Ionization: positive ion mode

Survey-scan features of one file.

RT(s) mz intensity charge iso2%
98 118.034 1.1e2 - -
98 318.041 5.5e1 - -
99 332.999 8.5e1 - -
99 280.088 3.7e1 - -
99 870.989 3.3e1 1 -
100 390.057 5.0e1 - -
101 256.966 3.4e1 - -
101 442.974 3.4e1 - -
101 735.055 6.3e1 - -
101 849.048 5.9e1 - -
101 314.952 5.8e1 - -
101 445.977 5.3e1 1 -
101 833.030 4.5e1 - -
101 256.972 3.2e1 - -
102 852.041 4.6e1 - -
102 387.949 1.1e2 - -
102 357.991 5.5e1 - -
102 803.070 5.2e1 - -
102 832.024 4.3e1 - -
102 869.979 4.1e1 - -
102 388.941 3.5e1 - -
103 306.983 3.4e1 - -
104 228.970 6.6e1 - -
104 211.966 6.3e1 - -
104 699.150 3.4e1 - -
104 737.078 2.9e1 - -
105 256.130 3.8e1 - -
106 143.961 3.5e1 - -
107 308.096 4.3e1 - -
107 186.964 4.1e1 - -
108 130.052 5.3e1 - -
109 277.068 3.7e1 - -
111 322.110 4.9e1 - -
111 333.142 8.5e1 - -
112 482.114 3.2e1 - -
113 312.135 6.2e1 - -
114 613.168 9.2e1 1 17
114 308.090 8.6e1 - -
114 484.121 7.5e1 - -
114 355.075 4.0e1 - -
114 101.025 3.0e1 - -
114 165.057 9.4e1 - -
114 136.078 4.7e1 - -
114 241.158 4.1e1 - -
115 166.073 5.3e1 - -
115 328.132 4.1e1 - -
116 145.935 3.5e1 - -
118 111.978 3.1e1 - -
118 186.960 5.7e1 - -
119 265.088 1.0e2 - -
119 425.029 3.6e1 - -
119 505.994 3.4e1 - -
121 138.093 6.9e1 - -
122 130.010 3.7e1 - -
123 145.934 3.0e1 - -
125 162.062 6.6e1 - -
125 102.015 3.3e1 - -
125 102.130 3.2e1 - -
126 140.034 5.0e1 - -
127 186.957 6.5e1 - -
128 158.005 7.8e1 - -
129 130.969 8.7e1 - -
130 128.954 7.6e1 - -
131 342.142 7.7e1 1 -
132 186.961 6.8e1 - -
132 111.021 3.6e1 - -
133 318.062 1.1e2 - -
133 428.979 5.0e1 - -
134 479.065 4.4e1 - -
134 640.022 3.7e1 - -
134 332.059 1.1e2 - -
134 960.265 1.0e2 - -
134 931.070 7.2e1 - -
135 609.099 9.8e1 - -
135 705.107 9.6e1 - -
135 1093.138 7.1e1 - -
135 412.012 5.9e1 - -
135 145.051 5.6e1 - -
135 1468.188 5.3e1 - -
135 610.089 4.2e1 - -
135 684.187 4.2e1 - -
135 1415.288 3.8e1 - -
135 1546.153 3.4e1 - -
135 1493.251 3.0e1 - -
135 590.040 1.1e2 1 -
135 1144.136 9.8e1 - -
135 1064.172 6.5e1 1 -
135 1467.203 6.2e1 - -
135 1224.173 5.8e1 - -
135 723.077 5.7e1 - -
135 851.116 4.8e1 1 -
135 316.091 4.8e1 - -
135 145.054 4.3e1 - -
135 478.055 4.2e1 - -
135 317.003 4.2e1 - -
135 1548.168 3.9e1 - -
135 1469.209 3.8e1 - -
135 276.094 3.5e1 - -
135 933.085 3.5e1 - -
135 785.069 3.4e1 - -
136 132.334 6.1e1 - -
136 316.087 3.9e1 - -
136 1146.134 3.8e1 - -
136 692.108 6.0e1 1 -
136 350.023 4.0e1 - -
137 349.022 4.5e1 - -
137 488.124 2.9e1 - -
142 224.081 7.0e1 - -
142 386.135 6.6e1 - -
142 174.095 3.7e1 - -
142 146.063 1.1e2 - -
144 145.932 3.3e1 - -
145 141.961 1.1e2 1 -
145 191.035 5.4e1 - -
146 211.083 6.5e1 - -
146 117.039 7.9e1 - -
146 305.006 5.4e1 - -
146 135.049 5.1e1 - -
146 741.129 4.7e1 - -
147 322.112 6.8e1 - -
147 357.998 6.5e1 - -
147 125.025 5.2e1 - -
147 143.040 3.8e1 - -
148 138.058 8.5e1 - -
149 247.133 5.4e1 - -
150 320.025 4.2e1 - -
151 102.015 2.9e1 - -
152 127.041 7.3e1 - -
152 327.050 6.7e1 - -
152 342.006 5.7e1 - -
152 311.078 4.6e1 - -
152 109.030 4.4e1 - -
153 111.021 3.9e1 - -
154 102.017 3.3e1 - -
155 131.052 4.5e1 - -
157 130.011 3.8e1 - -
158 358.097 4.5e1 - -
159 158.084 9.0e1 - -
159 358.092 4.9e1 - -
159 195.125 9.3e1 - -
161 188.937 3.2e1 - -
162 102.015 3.6e1 - -
165 282.981 5.7e1 - -
166 253.067 4.4e1 - -
166 415.119 3.4e1 - -
166 111.020 3.8e1 - -
167 159.968 3.0e1 - -
169 220.088 5.1e1 - -
169 367.131 5.1e1 - -
170 455.069 3.4e1 - -
170 170.100 3.6e1 - -
174 319.130 3.5e1 - -
174 111.984 3.5e1 - -
175 194.144 3.3e1 - -
176 441.998 1.1e2 - -
176 362.038 1.1e2 - -
176 332.073 1.0e2 - -
176 388.077 3.4e1 - -
176 308.120 9.4e1 1 -
176 440.989 4.2e1 - -
176 290.109 3.0e1 - -
178 130.010 4.5e1 - -
181 158.005 9.5e1 - -
184 186.960 8.8e1 - -
185 162.042 3.4e1 - -
185 395.021 7.4e1 - -
185 180.054 5.1e1 - -
187 130.969 1.1e2 - -
187 111.021 5.1e1 - -
188 393.160 4.2e1 - -
189 117.094 6.2e1 - -
189 379.071 5.2e1 - -
189 332.030 6.3e1 - -
191 111.984 3.6e1 - -
192 626.064 5.3e1 - -
192 155.034 4.9e1 - -
193 413.142 4.1e1 - -
194 191.037 1.1e2 - -
196 154.992 3.5e1 - -
200 283.183 9.7e1 - -
200 306.032 6.9e1 - -
200 532.074 6.6e1 - -
200 518.084 6.6e1 - -
200 438.121 4.9e1 - -
201 753.090 9.4e1 1 -
201 549.040 8.8e1 - -
201 234.104 8.3e1 - -
201 138.132 7.3e1 - -
201 960.195 6.4e1 - -
201 496.122 4.6e1 - -
201 136.116 4.2e1 - -
201 943.190 3.9e1 - -
201 516.101 3.4e1 - -
201 573.167 3.3e1 - -
201 420.115 3.0e1 - -
201 204.128 6.4e1 - -
201 179.112 6.0e1 - -
201 996.106 5.8e1 1 -
202 209.061 6.0e1 - -
202 368.106 5.6e1 - -
202 239.052 4.5e1 - -
202 131.071 4.1e1 - -
202 352.092 3.4e1 - -
202 189.051 3.1e1 - -
202 504.993 7.1e1 - -
202 393.073 5.9e1 - -
202 506.994 3.1e1 - -
203 393.078 5.3e1 - -
205 354.008 5.6e1 - -
205 111.984 3.8e1 - -
206 440.041 9.9e1 - -
208 158.005 1.0e2 - -
209 102.015 5.0e1 - -
212 369.114 4.1e1 - -
213 110.019 3.5e1 - -
215 182.980 3.3e1 - -
216 327.203 6.4e1 - -
217 111.985 3.7e1 - -
221 219.105 3.3e1 - -
222 186.959 8.1e1 - -
224 648.085 5.7e1 - -
224 794.150 3.8e1 - -
225 194.069 9.9e1 - -
225 409.034 8.7e1 - -
225 356.123 8.4e1 - -
225 422.143 8.4e1 - -
225 744.230 6.3e1 - -
225 490.005 6.0e1 - -
225 440.148 8.3e1 1 -
225 210.064 4.4e1 - -
225 160.080 3.3e1 - -
226 369.120 8.7e1 - -
226 182.066 7.1e1 1 -
227 159.970 3.4e1 - -
228 516.184 3.6e1 - -
228 154.991 3.5e1 - -
230 487.056 1.1e2 - -
230 233.085 8.7e1 - -
230 828.185 5.7e1 - -
230 371.227 3.0e1 - -
230 790.285 1.1e2 - -
230 826.179 9.2e1 - -
230 174.971 6.3e1 - -
230 667.125 5.4e1 - -
230 378.033 5.1e1 - -
230 388.137 3.0e1 - -
231 425.091 1.0e2 - -
232 383.126 6.3e1 - -
233 423.084 9.3e1 - -
233 535.004 7.9e1 - -
233 879.209 3.2e1 - -
233 111.983 2.9e1 - -
233 177.079 5.2e1 - -
233 381.114 5.0e1 - -
233 269.061 4.9e1 - -
233 431.110 4.4e1 - -
234 174.096 6.6e1 - -
235 355.180 6.7e1 - -
236 186.958 7.4e1 - -
238 741.240 4.6e1 1 -
238 182.977 3.4e1 - -
238 224.071 1.1e2 - -
238 386.122 9.9e1 - -
238 611.166 9.6e1 - -
238 795.242 9.1e1 - -
238 442.057 3.2e1 - -
239 418.174 9.1e1 - -
239 425.093 8.6e1 - -
239 175.042 4.4e1 - -
239 790.286 3.5e1 - -
240 102.017 4.7e1 - -
241 387.205 7.4e1 - -
241 425.156 5.3e1 - -
241 208.148 5.1e1 - -
241 189.130 4.0e1 - -
241 163.115 3.5e1 - -
242 186.962 7.7e1 - -
244 492.154 3.4e1 - -
247 757.232 5.6e1 - -
249 102.016 4.8e1 - -
250 207.068 5.9e1 - -
250 354.122 5.0e1 - -
252 193.052 5.4e1 - -
252 484.185 4.5e1 - -
252 162.097 3.6e1 - -
253 476.307 4.9e1 - -
256 648.088 5.7e1 - -
256 376.050 4.0e1 - -
257 340.162 7.2e1 - -
257 417.079 4.9e1 - -
257 127.041 3.9e1 - -
257 162.056 3.3e1 - -
259 154.993 3.9e1 - -
261 235.624 9.5e1 - -
261 237.197 8.7e1 - -
261 112.017 3.1e1 - -
262 575.181 9.2e1 1 -
262 772.281 3.5e1 - -
263 520.337 3.4e1 - -
263 111.984 4.3e1 - -
263 159.969 3.1e1 - -
264 443.302 9.5e1 - -
266 512.207 5.4e1 - -
267 535.003 3.2e1 - -
268 130.068 7.4e1 - -
268 370.140 4.6e1 - -
268 206.052 4.5e1 - -
268 504.019 4.2e1 - -
268 208.084 7.8e1 - -
268 423.056 7.5e1 - -
268 205.046 3.9e1 - -
268 386.130 3.2e1 - -
268 504.029 3.1e1 - -
271 111.986 4.4e1 - -
271 154.991 4.3e1 - -
272 182.978 3.7e1 - -
273 440.114 1.1e2 - -
273 165.132 4.5e1 - -
273 141.961 9.5e1 - -
273 225.151 8.8e1 - -
274 189.132 3.4e1 - -
274 575.181 3.4e1 1 -
276 102.017 4.8e1 - -
276 632.087 4.5e1 - -
276 528.067 4.3e1 - -
277 102.015 5.1e1 - -
280 186.960 9.2e1 - -
280 503.193 4.4e1 - -
282 540.243 3.5e1 - -
282 112.017 3.0e1 - -
283 374.151 4.0e1 - -
283 460.131 3.0e1 - -
284 111.984 4.1e1 - -
285 182.977 4.2e1 - -
286 102.014 4.0e1 - -
286 171.996 3.3e1 - -
286 169.979 3.0e1 - -
287 141.961 9.1e1 - -
287 186.961 7.7e1 - -
288 441.142 8.3e1 - -
288 436.181 5.3e1 - -
288 457.114 3.0e1 - -
288 355.123 5.3e1 - -
288 155.071 3.0e1 - -
289 186.958 8.5e1 - -
290 154.992 4.0e1 - -
292 527.187 5.7e1 - -
293 412.015 9.4e1 - -
293 413.019 7.6e1 - -
293 1413.262 4.2e1 - -
293 1038.281 3.9e1 - -
293 513.210 3.6e1 - -
293 499.080 3.5e1 - -
293 600.065 3.1e1 - -
294 719.118 1.0e2 - -
294 633.115 8.8e1 1 -
294 619.083 8.5e1 - -
294 700.168 8.2e1 - -
294 351.021 7.5e1 - -
294 383.111 6.2e1 - -
294 355.068 5.3e1 - -
294 503.121 5.3e1 - -
294 1386.312 5.1e1 - -
294 888.091 4.9e1 - -
294 367.015 4.5e1 - -
294 440.013 4.3e1 - -
294 589.116 4.3e1 - -
294 176.048 4.0e1 - -
294 1019.237 3.4e1 - -
294 517.141 1.2e2 - -
294 363.071 1.1e2 - -
294 1073.177 7.3e1 - -
294 1059.169 6.9e1 1 -
294 1414.266 6.8e1 - -
294 987.224 6.7e1 - -
294 545.137 4.9e1 - -
294 396.026 4.5e1 - -
294 663.122 4.4e1 - -
294 438.034 3.9e1 - -
294 391.070 3.7e1 - -
294 1419.284 3.4e1 - -
294 1399.251 3.1e1 - -
295 679.161 1.0e2 1 -
295 813.161 9.0e1 1 -
295 545.128 4.3e1 - -
295 331.123 3.7e1 - -
295 696.172 3.4e1 - -
295 229.979 9.9e1 - -
295 441.144 9.9e1 - -
295 469.187 5.1e1 - -
296 251.189 4.7e1 - -
296 450.201 4.6e1 - -
296 457.121 4.0e1 - -
296 365.172 3.6e1 - -
298 1074.162 5.7e1 - -
298 437.036 5.5e1 - -
298 379.045 1.2e2 1 -
298 706.134 8.9e1 - -
298 372.130 7.0e1 - -
298 529.036 5.4e1 - -
